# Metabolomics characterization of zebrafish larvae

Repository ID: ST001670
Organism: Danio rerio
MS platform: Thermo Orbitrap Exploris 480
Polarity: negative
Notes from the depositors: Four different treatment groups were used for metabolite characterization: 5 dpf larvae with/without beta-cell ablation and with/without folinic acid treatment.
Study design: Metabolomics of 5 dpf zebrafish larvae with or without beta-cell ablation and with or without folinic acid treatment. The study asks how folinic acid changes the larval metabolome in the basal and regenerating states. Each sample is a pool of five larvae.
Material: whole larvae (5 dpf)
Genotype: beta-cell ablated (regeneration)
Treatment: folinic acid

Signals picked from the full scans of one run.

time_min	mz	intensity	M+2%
6.97	376.122	7.9e4	-
6.97	175.063	7.7e4	-
6.97	471.136	7.6e4	-
6.97	388.100	7.2e4	-
6.97	195.066	7.1e4	-
6.97	431.108	6.3e4	-
6.99	449.154	4.7e5	-
6.99	332.110	3.2e5	-
6.99	264.060	1.2e5	-
6.99	178.062	1.0e5	-
6.99	179.051	6.2e4	-
6.99	572.272	5.9e4	-
7.00	236.079	4.8e5	-
7.00	110.072	3.2e5	-
7.00	120.032	2.2e5	-
7.00	208.048	2.1e5	-
7.00	176.058	2.1e5	-
7.00	184.010	2.0e5	-
7.00	278.076	1.9e5	-
7.00	208.077	1.8e5	-
7.00	182.085	1.1e5	-
7.00	376.136	1.1e5	-
7.00	244.032	8.8e4	-
7.00	354.062	8.5e4	-
7.00	253.071	7.7e4	-
7.01	217.003	4.6e5	-
7.01	115.004	2.8e5	-
7.01	206.032	2.5e5	-
7.01	154.058	2.4e5	-
7.01	162.042	2.0e5	-
7.01	201.124	1.6e5	-
7.01	251.064	1.1e5	-
7.01	290.020	1.1e5	-
7.01	100.040	9.9e4	-
7.01	151.061	9.6e4	-
7.01	166.074	7.8e4	-
7.01	187.010	7.1e4	-
7.02	119.017	1.4e5	-
7.04	162.077	5.4e5	-
7.04	159.078	4.7e5	-
7.04	202.988	2.6e5	-
7.04	339.093	2.2e5	-
7.04	265.123	2.2e5	-
7.04	139.043	1.1e5	-
7.04	285.059	1.0e5	-
7.04	156.991	1.0e5	-
7.04	235.046	8.9e4	-
7.04	102.056	8.2e4	-
7.04	342.167	7.0e4	-
7.04	136.033	5.7e4	-
7.05	422.118	1.3e5	-
7.05	371.084	1.2e5	-
7.05	327.156	1.1e5	-
7.05	114.020	6.1e4	-
7.05	213.124	5.6e4	-
7.06	414.109	2.3e5	-
7.06	347.079	1.4e5	-
7.06	171.103	8.3e4	-
7.06	173.046	7.1e4	-
7.07	88.004	4.6e5	-
7.07	298.093	1.6e5	-
7.07	258.146	7.9e4	-
7.07	161.022	6.2e4	-
7.09	293.114	4.2e5	-
7.09	93.009	2.8e5	-
7.09	127.040	2.3e5	-
7.09	295.998	1.9e5	-
7.09	642.092	1.8e5	-
7.09	449.076	1.6e5	-
7.09	407.119	1.5e5	-
7.09	382.114	1.3e5	-
7.09	302.981	1.1e5	-
7.09	391.150	1.1e5	-
7.10	383.122	5.1e5	-
7.10	282.005	2.4e5	-
7.10	255.113	2.3e5	-
7.10	178.051	2.1e5	-
7.10	399.128	2.1e5	-
7.10	155.065	9.2e4	-
7.11	155.035	3.3e5	-
7.11	75.009	2.5e5	-
7.11	399.096	1.5e5	-
7.11	245.078	1.5e5	-
7.11	318.101	1.5e5	-
7.11	406.111	1.3e5	-
7.11	186.049	1.2e5	-
7.11	226.177	8.2e4	-
7.12	208.061	3.6e5	-
7.12	262.070	3.0e5	-
7.12	190.094	2.4e5	-
7.12	115.040	2.1e5	-
7.12	187.025	2.0e5	-
7.12	838.173	1.3e5	-
7.12	157.087	9.9e4	-
7.13	122.085	6.1e5	-
7.13	214.075	5.2e5	-
7.13	417.581	4.9e5	-
7.13	271.004	4.8e5	-
7.13	181.064	3.6e5	-
7.13	327.063	2.9e5	-
7.13	403.556	2.0e5	-
7.13	332.125	1.7e5	-
7.13	248.054	1.4e5	-
7.13	330.167	1.2e5	-
7.13	131.035	1.2e5	-
7.13	292.036	1.2e5	-
7.13	111.009	9.7e4	-
7.13	332.074	6.6e4	-
7.14	328.071	5.9e5	-
7.14	180.057	4.6e5	-
7.14	279.099	4.3e5	-
7.14	201.041	4.2e5	-
7.14	360.130	3.7e5	-
7.14	178.066	3.5e5	-
7.14	153.019	2.9e5	-
7.14	195.073	2.6e5	-
7.14	275.089	2.6e5	-
7.14	188.033	2.3e5	-
7.14	180.131	1.5e5	-
7.14	95.025	1.4e5	-
7.14	202.982	1.1e5	-
7.14	109.030	1.1e5	-
7.14	203.133	1.0e5	-
7.15	251.018	2.4e5	-
7.16	395.572	6.0e5	-
7.16	333.077	3.9e5	-
7.16	794.157	3.3e5	-
7.16	499.052	2.1e5	-
7.16	793.154	1.4e5	-
7.16	105.038	1.3e5	-
7.16	71.014	1.1e5	-
7.16	565.120	7.4e4	-
7.18	299.056	4.6e5	-
7.18	231.062	3.6e5	-
7.18	395.070	1.5e5	-
7.18	643.089	8.7e4	-
7.19	151.043	4.9e5	-
7.19	121.082	3.1e5	-
7.19	181.058	3.1e5	-
7.19	349.089	2.0e5	-
7.19	296.135	1.7e5	-
7.19	257.078	1.4e5	-
7.19	205.035	1.2e5	-
7.19	138.971	1.2e5	-
7.19	150.040	9.8e4	-
7.19	146.082	8.5e4	-
7.19	133.033	8.1e4	-
7.19	738.462	6.7e4	-
7.20	156.030	6.2e5	-
7.20	89.036	4.7e5	-
7.20	88.040	3.5e5	-
7.20	203.046	3.3e5	-
7.20	317.085	3.2e5	-
7.20	175.038	2.5e5	-
7.20	473.225	2.3e5	-
7.20	243.062	2.2e5	-
7.20	350.095	1.8e5	-
7.20	376.119	1.8e5	-
7.20	154.018	1.4e5	-
7.20	302.099	1.1e5	-
7.20	304.061	1.1e5	-
7.20	273.966	9.8e4	-
7.20	112.040	9.4e4	-
7.20	120.079	8.9e4	-
7.20	311.075	7.6e4	-
7.21	392.673	4.1e5	-
7.21	345.079	3.1e5	-
7.21	399.680	2.7e5	-
7.21	456.210	2.4e5	-
7.21	227.091	2.2e5	-
7.21	359.156	2.0e5	-
7.21	873.059	1.9e5	-
7.21	379.111	1.7e5	-
7.21	260.969	1.7e5	-
7.21	240.038	1.3e5	-
7.21	299.103	1.2e5	-
7.21	382.101	1.2e5	-
7.21	429.088	1.1e5	-
7.21	217.035	9.3e4	-
7.21	372.116	8.9e4	-
7.21	800.367	7.6e4	-
7.22	351.102	2.7e5	-
7.22	309.110	2.6e5	-
7.22	362.115	2.3e5	-
7.22	399.046	1.1e5	-
7.22	203.020	1.0e5	-
7.22	115.015	8.9e4	-
7.22	177.040	8.8e4	-
7.22	176.020	7.9e4	-
7.23	147.030	5.7e5	-
7.23	439.220	4.5e5	-
7.23	303.084	4.2e5	-
7.23	701.153	4.0e5	-
7.23	141.017	3.6e5	-
7.23	388.172	2.3e5	-
7.23	136.024	2.2e5	-
7.23	110.985	2.1e5	-
7.23	459.210	1.9e5	-
7.23	103.004	1.6e5	-
7.23	554.246	1.4e5	-
